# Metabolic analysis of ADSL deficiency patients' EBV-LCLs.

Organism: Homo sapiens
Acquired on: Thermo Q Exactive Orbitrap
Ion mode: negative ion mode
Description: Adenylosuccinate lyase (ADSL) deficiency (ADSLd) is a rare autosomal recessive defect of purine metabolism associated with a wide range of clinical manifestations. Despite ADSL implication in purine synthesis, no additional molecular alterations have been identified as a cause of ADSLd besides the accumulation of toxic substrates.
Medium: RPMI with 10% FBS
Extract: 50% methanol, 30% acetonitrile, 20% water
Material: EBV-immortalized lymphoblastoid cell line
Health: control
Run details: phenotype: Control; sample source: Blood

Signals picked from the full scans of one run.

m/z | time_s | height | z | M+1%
193.072 | 951 | 1.1e5 | - | -
101.024 | 952 | 3.8e5 | - | -
238.892 | 955 | 1.3e5 | - | -
125.900 | 955 | 1.1e5 | - | -
144.975 | 956 | 6.7e5 | - | -
78.919 | 960 | 2.7e5 | - | -
125.900 | 960 | 1.3e5 | - | -
105.936 | 962 | 5.4e5 | - | -
94.993 | 962 | 4.9e5 | - | -
134.047 | 962 | 3.2e5 | - | -
219.167 | 962 | 6.8e4 | - | -
116.935 | 962 | 5.9e4 | - | -
73.030 | 966 | 3.5e5 | - | -
144.975 | 967 | 7.0e5 | - | -
125.900 | 967 | 1.0e5 | - | -
80.917 | 972 | 3.1e5 | - | -
76.970 | 974 | 2.0e5 | - | -
80.965 | 979 | 2.7e5 | - | -
318.858 | 980 | 2.3e5 | - | -
73.030 | 981 | 3.4e5 | - | -
78.959 | 981 | 1.8e5 | - | -
111.045 | 981 | 7.3e4 | - | -
105.936 | 984 | 5.6e5 | - | -
142.051 | 984 | 2.1e5 | - | -
123.946 | 985 | 3.5e5 | - | -
143.916 | 985 | 3.3e5 | - | -
134.895 | 985 | 8.7e4 | - | -
125.900 | 989 | 1.3e5 | - | -
91.040 | 990 | 3.0e5 | - | -
74.994 | 990 | 1.7e5 | - | -
73.030 | 991 | 3.8e5 | - | -
80.917 | 991 | 3.4e5 | - | -
219.186 | 991 | 7.7e4 | - | -
98.025 | 993 | 3.7e5 | - | -
255.901 | 993 | 6.6e4 | - | -
105.936 | 995 | 5.1e5 | - | -
107.934 | 995 | 2.4e5 | - | -
123.946 | 997 | 1.3e5 | - | -
125.900 | 997 | 1.1e5 | - | -
78.919 | 999 | 2.9e5 | - | -
219.164 | 999 | 9.8e4 | - | -
105.936 | 1003 | 4.8e5 | - | -
156.943 | 1003 | 4.8e5 | - | -
118.009 | 1003 | 5.5e4 | - | -
94.964 | 1004 | 6.4e4 | - | -
115.004 | 1008 | 7.6e4 | - | -
125.900 | 1009 | 1.1e5 | - | -
73.030 | 1012 | 3.6e5 | - | -
80.917 | 1013 | 3.0e5 | - | -
98.025 | 1014 | 3.4e5 | - | -
94.993 | 1016 | 5.9e5 | - | -
73.030 | 1021 | 3.6e5 | - | -
134.961 | 1022 | 2.1e5 | - | -
122.994 | 1023 | 7.6e4 | - | -
142.051 | 1024 | 1.8e5 | - | -
94.993 | 1027 | 5.8e5 | - | -
83.036 | 1027 | 8.9e4 | - | -
117.929 | 1028 | 5.1e5 | 1 | 11
272.883 | 1028 | 4.9e5 | - | -
146.966 | 1028 | 4.0e5 | - | -
192.911 | 1028 | 3.5e5 | - | -
98.025 | 1028 | 3.4e5 | - | -
123.946 | 1028 | 2.9e5 | - | -
196.903 | 1028 | 2.6e5 | - | -
114.934 | 1028 | 2.0e5 | - | -
118.927 | 1028 | 1.3e5 | - | -
320.875 | 1028 | 6.6e4 | - | -
80.917 | 1030 | 3.1e5 | - | -
219.186 | 1030 | 7.9e4 | - | -
85.030 | 1032 | 2.7e5 | - | -
272.883 | 1035 | 4.1e5 | - | -
192.911 | 1035 | 3.0e5 | - | -
196.903 | 1035 | 2.2e5 | - | -
114.934 | 1035 | 2.0e5 | - | -
273.883 | 1035 | 9.5e4 | - | -
99.009 | 1035 | 6.5e4 | - | -
98.025 | 1037 | 3.5e5 | - | -
105.936 | 1040 | 6.1e5 | - | -
114.934 | 1040 | 3.2e5 | - | -
192.911 | 1040 | 2.7e5 | - | -
99.926 | 1040 | 2.7e5 | - | -
196.903 | 1040 | 2.3e5 | - | -
118.927 | 1040 | 1.9e5 | - | -
125.900 | 1044 | 1.3e5 | - | -
172.970 | 1045 | 7.1e4 | - | -
80.917 | 1046 | 2.9e5 | - | -
78.919 | 1046 | 2.5e5 | - | -
114.938 | 1047 | 6.2e4 | - | -
115.004 | 1049 | 6.4e4 | - | -
288.887 | 1050 | 7.7e4 | - | -
102.056 | 1051 | 6.4e5 | - | -
105.936 | 1051 | 5.1e5 | - | -
142.051 | 1051 | 1.8e5 | - | -
178.815 | 1051 | 5.6e4 | - | -
87.009 | 1053 | 2.6e5 | - | -
219.189 | 1053 | 7.5e4 | - | -
94.993 | 1055 | 6.9e5 | - | -
98.025 | 1055 | 3.8e5 | - | -
122.968 | 1055 | 3.0e5 | - | -
85.030 | 1055 | 2.7e5 | - | -
125.900 | 1055 | 1.4e5 | - | -
80.012 | 1060 | 5.1e5 | - | -
120.972 | 1063 | 1.7e5 | - | -
219.186 | 1063 | 7.4e4 | - | -
564.792 | 1063 | 5.0e4 | - | -
166.957 | 1064 | 6.4e5 | - | -
117.929 | 1064 | 4.1e5 | - | -
123.946 | 1064 | 3.2e5 | - | -
118.927 | 1064 | 1.1e5 | - | -
94.993 | 1065 | 7.0e5 | - | -
105.936 | 1066 | 5.3e5 | - | -
101.981 | 1066 | 9.7e4 | - | -
160.949 | 1069 | 6.8e4 | - | -
99.009 | 1069 | 6.4e4 | - | -
123.902 | 1070 | 4.1e5 | - | -
219.208 | 1070 | 5.3e4 | - | -
556.806 | 1070 | 5.2e4 | - | -
418.856 | 1070 | 5.2e4 | - | -
96.988 | 1072 | 6.2e5 | - | -
125.900 | 1073 | 1.8e5 | - | -
134.986 | 1073 | 1.1e5 | - | -
180.952 | 1074 | 8.3e4 | - | -
130.964 | 1074 | 7.3e4 | - | -
158.976 | 1074 | 5.2e4 | - | -
180.958 | 1075 | 2.2e5 | - | -
140.966 | 1075 | 1.8e5 | - | -
206.047 | 1075 | 1.1e5 | - | -
162.934 | 1075 | 9.4e4 | - | -
200.933 | 1075 | 6.6e4 | - | -
222.915 | 1077 | 6.6e5 | - | -
142.982 | 1077 | 8.2e4 | - | -
352.894 | 1077 | 7.9e4 | - | -
196.936 | 1078 | 2.0e5 | - | -
246.930 | 1078 | 1.9e5 | - | -
232.925 | 1078 | 1.2e5 | - | -
417.856 | 1078 | 1.1e5 | - | -
306.897 | 1078 | 1.1e5 | - | -
100.982 | 1079 | 3.8e5 | - | -
134.973 | 1079 | 1.3e5 | - | -
328.880 | 1080 | 4.2e5 | - | -
115.040 | 1080 | 4.1e5 | - | -
436.845 | 1080 | 1.8e5 | - | -
100.978 | 1080 | 1.2e5 | - | -
180.926 | 1080 | 1.1e5 | - | -
115.001 | 1080 | 1.1e5 | - | -
450.842 | 1080 | 1.0e5 | - | -
144.970 | 1080 | 1.0e5 | - | -
122.963 | 1080 | 8.1e4 | - | -
262.908 | 1082 | 4.8e5 | - | -
100.990 | 1082 | 4.6e5 | - | -
462.869 | 1082 | 4.3e5 | - | -
100.989 | 1082 | 3.4e5 | - | -
264.908 | 1082 | 2.6e5 | - | -
370.873 | 1082 | 1.7e5 | - | -
334.923 | 1082 | 1.2e5 | - | -
101.013 | 1082 | 6.8e4 | - | -
696.780 | 1082 | 6.4e4 | - | -
332.901 | 1082 | 5.9e4 | - | -
228.957 | 1083 | 5.5e5 | - | -
313.918 | 1083 | 4.2e5 | - | -
158.944 | 1083 | 4.1e5 | - | -
431.869 | 1083 | 3.2e5 | - | -
568.833 | 1083 | 2.9e5 | - | -
310.935 | 1083 | 2.8e5 | - | -
291.896 | 1083 | 2.7e5 | - | -
188.931 | 1083 | 2.5e5 | - | -
311.892 | 1083 | 2.4e5 | - | -
314.919 | 1083 | 2.3e5 | - | -
162.983 | 1083 | 2.1e5 | - | -
184.959 | 1083 | 2.1e5 | - | -
266.929 | 1083 | 2.1e5 | - | -
449.861 | 1083 | 1.9e5 | - | -
621.816 | 1083 | 1.7e5 | - | -
482.872 | 1083 | 1.6e5 | - | -
546.850 | 1083 | 1.5e5 | - | -
228.947 | 1083 | 1.4e5 | - | -
420.878 | 1083 | 1.2e5 | - | -
162.973 | 1083 | 1.2e5 | - | -
199.955 | 1083 | 9.1e4 | - | -
674.798 | 1083 | 7.0e4 | - | -
791.742 | 1083 | 6.9e4 | - | -
574.820 | 1083 | 6.4e4 | - | -
304.901 | 1083 | 5.6e4 | - | -
277.925 | 1084 | 6.5e5 | - | -
402.884 | 1084 | 5.0e5 | - | -
293.920 | 1084 | 4.8e5 | - | -
270.943 | 1084 | 4.0e5 | - | -
73.030 | 1084 | 3.8e5 | - | -
100.982 | 1084 | 3.8e5 | - | -
230.947 | 1084 | 3.4e5 | - | -
100.996 | 1084 | 3.4e5 | - | -
228.941 | 1084 | 3.3e5 | - | -
685.775 | 1084 | 3.1e5 | - | -
632.793 | 1084 | 2.8e5 | - | -
295.405 | 1084 | 2.5e5 | - | -
124.983 | 1084 | 2.5e5 | - | -
654.789 | 1084 | 2.2e5 | - | -
228.895 | 1084 | 1.8e5 | - | -
100.974 | 1084 | 1.8e5 | - | -
82.973 | 1084 | 1.5e5 | - | -
85.986 | 1084 | 1.4e5 | - | -
122.963 | 1084 | 1.2e5 | - | -
138.999 | 1084 | 1.2e5 | - | -
184.942 | 1084 | 7.4e4 | - | -
91.988 | 1084 | 6.5e4 | - | -
372.893 | 1084 | 6.1e4 | - | -
158.989 | 1084 | 5.5e4 | - | -
559.815 | 1085 | 6.3e5 | - | -
204.971 | 1085 | 5.8e5 | - | -
389.878 | 1085 | 5.8e5 | - | -
401.370 | 1085 | 5.3e5 | - | -
253.927 | 1085 | 5.0e5 | - | -
145.984 | 1085 | 4.9e5 | - | -
652.790 | 1085 | 4.6e5 | - | -
147.963 | 1085 | 4.2e5 | - | -
453.850 | 1085 | 3.9e5 | - | -
227.948 | 1085 | 3.6e5 | - | -
224.916 | 1085 | 3.4e5 | - | -
394.851 | 1085 | 3.2e5 | - | -
165.973 | 1085 | 3.0e5 | - | -
344.877 | 1085 | 2.7e5 | - | -
82.974 | 1085 | 2.2e5 | - | -
128.981 | 1085 | 2.1e5 | - | -
434.844 | 1085 | 2.1e5 | - | -
303.909 | 1085 | 2.0e5 | - | -
330.881 | 1085 | 1.9e5 | - | -
802.744 | 1085 | 1.8e5 | - | -
118.952 | 1085 | 1.7e5 | - | -
515.852 | 1085 | 1.6e5 | - | -
771.745 | 1085 | 1.6e5 | - | -
211.953 | 1085 | 7.3e4 | - | -
94.982 | 1085 | 7.2e4 | - | -
71.983 | 1085 | 6.2e4 | - | -
590.816 | 1087 | 5.2e5 | - | -
368.384 | 1087 | 4.8e5 | 2 | 66
343.897 | 1087 | 4.3e5 | - | -
359.892 | 1087 | 4.3e5 | - | -
665.780 | 1087 | 3.8e5 | - | -
468.856 | 1087 | 3.6e5 | - | -
397.861 | 1087 | 2.6e5 | - | -
364.874 | 1087 | 2.3e5 | - | -
180.971 | 1087 | 2.1e5 | - | -
738.758 | 1087 | 1.9e5 | - | -
237.932 | 1087 | 1.9e5 | - | -
169.968 | 1087 | 1.7e5 | - | -
100.002 | 1087 | 1.4e5 | - | -
271.938 | 1087 | 1.4e5 | - | -
191.950 | 1087 | 1.3e5 | - | -
560.316 | 1087 | 7.4e4 | - | -
169.066 | 1087 | 7.2e4 | - | -
524.869 | 1087 | 7.0e4 | - | -
465.856 | 1087 | 6.9e4 | - | -
480.854 | 1087 | 6.7e4 | - | -
288.888 | 1087 | 6.4e4 | - | -
348.388 | 1088 | 6.9e5 | 2 | 51
182.989 | 1088 | 3.4e5 | - | -
376.907 | 1088 | 2.2e5 | - | -
164.978 | 1088 | 1.9e5 | - | -
290.933 | 1088 | 1.4e5 | - | -
620.783 | 1088 | 1.3e5 | - | -
461.837 | 1088 | 8.6e4 | - | -
162.954 | 1089 | 4.2e5 | - | -
840.701 | 1089 | 3.7e5 | - | -
228.922 | 1089 | 3.1e5 | - | -
399.884 | 1089 | 2.4e5 | - | -
416.899 | 1089 | 1.9e5 | - | -
184.959 | 1089 | 1.7e5 | - | -
99.006 | 1089 | 1.6e5 | - | -
184.994 | 1089 | 1.2e5 | - | -
418.857 | 1089 | 7.1e4 | - | -
481.846 | 1089 | 5.5e4 | - | -
562.799 | 1090 | 6.3e5 | - | -
102.990 | 1090 | 6.1e5 | - | -
734.736 | 1090 | 3.1e5 | - | -
200.957 | 1090 | 2.3e5 | - | -
668.764 | 1090 | 1.6e5 | - | -
458.832 | 1090 | 1.5e5 | - | -
584.807 | 1090 | 1.4e5 | - | -
409.358 | 1090 | 9.9e4 | - | -
726.748 | 1090 | 6.4e4 | - | -
383.857 | 1092 | 2.0e5 | - | -
606.788 | 1092 | 1.6e5 | - | -
478.843 | 1092 | 1.5e5 | - | -
524.806 | 1092 | 1.1e5 | - | -
394.861 | 1093 | 3.6e5 | - | -
363.860 | 1093 | 3.3e5 | - | -
456.860 | 1093 | 3.1e5 | - | -
162.940 | 1093 | 2.6e5 | - | -
302.891 | 1093 | 1.6e5 | - | -
312.895 | 1093 | 1.5e5 | - | -
378.866 | 1093 | 1.1e5 | - | -
309.894 | 1093 | 8.8e4 | - | -
359.871 | 1093 | 7.9e4 | - | -
372.878 | 1094 | 5.1e5 | - | -
328.889 | 1094 | 4.7e5 | - | -
538.781 | 1094 | 4.0e5 | - | -
284.899 | 1094 | 3.4e5 | - | -
100.997 | 1094 | 2.4e5 | - | -
272.901 | 1094 | 2.2e5 | - | -
644.745 | 1094 | 2.1e5 | - | -
578.773 | 1094 | 1.7e5 | - | -
269.901 | 1094 | 1.2e5 | - | -
424.830 | 1094 | 1.1e5 | - | -
206.047 | 1094 | 7.4e4 | - | -
118.958 | 1095 | 5.8e5 | - | -
91.040 | 1095 | 3.3e5 | - | -
472.809 | 1095 | 3.3e5 | - | -
516.799 | 1095 | 3.1e5 | - | -
494.816 | 1095 | 8.5e4 | - | -
196.867 | 1095 | 7.3e4 | - | -
766.683 | 1095 | 6.7e4 | - | -
450.818 | 1095 | 6.0e4 | - | -
222.924 | 1097 | 7.0e5 | - | -
266.914 | 1097 | 4.3e5 | - | -
410.835 | 1097 | 2.7e5 | - | -
206.929 | 1097 | 2.3e5 | - | -
554.755 | 1097 | 2.0e5 | - | -
368.842 | 1097 | 2.0e5 | - | -
472.834 | 1097 | 1.5e5 | - | -
278.882 | 1097 | 1.4e5 | - | -
660.720 | 1097 | 1.0e5 | - | -
344.853 | 1097 | 9.3e4 | - | -
180.952 | 1097 | 8.9e4 | - | -
300.873 | 1097 | 8.1e4 | - | -
220.945 | 1097 | 7.8e4 | - | -
198.963 | 1097 | 7.6e4 | - | -
280.883 | 1097 | 7.3e4 | - | -
218.926 | 1097 | 6.7e4 | - | -
448.790 | 1098 | 5.8e5 | - | -
388.853 | 1098 | 4.5e5 | - | -
140.940 | 1098 | 3.2e5 | - | -
166.936 | 1098 | 2.1e5 | - | -
488.783 | 1098 | 2.0e5 | - | -
532.773 | 1098 | 1.8e5 | - | -
344.863 | 1098 | 1.7e5 | - | -
161.957 | 1098 | 1.6e5 | - | -
570.729 | 1098 | 1.2e5 | - | -
240.890 | 1098 | 9.6e4 | - | -
285.875 | 1098 | 6.0e4 | - | -
382.819 | 1099 | 7.0e5 | - | -
238.889 | 1099 | 4.1e5 | - | -
244.932 | 1099 | 3.7e5 | - | -
426.809 | 1099 | 2.8e5 | - | -
548.747 | 1099 | 1.8e5 | - | -
488.809 | 1099 | 1.7e5 | - | -
360.837 | 1099 | 1.6e5 | - | -
384.816 | 1099 | 1.5e5 | - | -
450.789 | 1099 | 1.4e5 | - | -
288.875 | 1099 | 1.3e5 | - | -
158.950 | 1099 | 1.1e5 | - | -
116.972 | 1099 | 9.0e4 | - | -
187.934 | 1099 | 8.8e4 | - | -
163.937 | 1099 | 8.0e4 | - | -
504.757 | 1099 | 7.4e4 | - | -
404.826 | 1101 | 5.2e5 | - | -
464.764 | 1101 | 4.3e5 | - | -
174.918 | 1101 | 1.6e5 | - | -
184.947 | 1101 | 1.6e5 | - | -
196.906 | 1101 | 1.6e5 | - | -
406.825 | 1101 | 1.5e5 | - | -
134.970 | 1101 | 1.4e5 | - | -
366.870 | 1101 | 1.3e5 | - | -
586.703 | 1101 | 9.7e4 | - | -
526.764 | 1101 | 8.3e4 | - | -
360.827 | 1101 | 8.0e4 | - | -
116.946 | 1101 | 6.4e4 | - | -
196.932 | 1101 | 6.2e4 | - | -
604.739 | 1101 | 5.6e4 | - | -
398.792 | 1102 | 4.1e5 | - | -
238.898 | 1102 | 3.1e5 | - | -
344.824 | 1102 | 2.9e5 | - | -
123.981 | 1102 | 1.9e5 | - | -
504.783 | 1102 | 1.8e5 | - | -
564.721 | 1102 | 1.2e5 | - | -
466.762 | 1102 | 1.1e5 | - | -
134.926 | 1102 | 1.1e5 | - | -
139.981 | 1102 | 7.8e4 | - | -
626.721 | 1102 | 7.1e4 | - | -
520.731 | 1102 | 6.3e4 | - | -
298.877 | 1102 | 5.9e4 | - | -
588.764 | 1102 | 5.4e4 | - | -
254.872 | 1103 | 3.7e5 | - | -
119.002 | 1103 | 2.9e5 | - | -
382.844 | 1103 | 2.7e5 | - | -
442.783 | 1103 | 2.5e5 | - | -
74.968 | 1103 | 2.1e5 | - | -
300.860 | 1103 | 2.0e5 | - | -
284.886 | 1103 | 1.6e5 | - | -
182.910 | 1103 | 1.4e5 | - | -
496.712 | 1103 | 1.3e5 | - | -
400.790 | 1103 | 1.1e5 | - | -
242.895 | 1103 | 1.0e5 | - | -
542.739 | 1103 | 9.8e4 | - | -
482.736 | 1103 | 9.1e4 | - | -
360.863 | 1103 | 9.0e4 | - | -
256.870 | 1103 | 8.6e4 | - | -
224.884 | 1103 | 6.6e4 | - | -
482.802 | 1103 | 5.2e4 | - | -
420.801 | 1104 | 5.7e5 | - | -
292.828 | 1104 | 5.5e5 | - | -
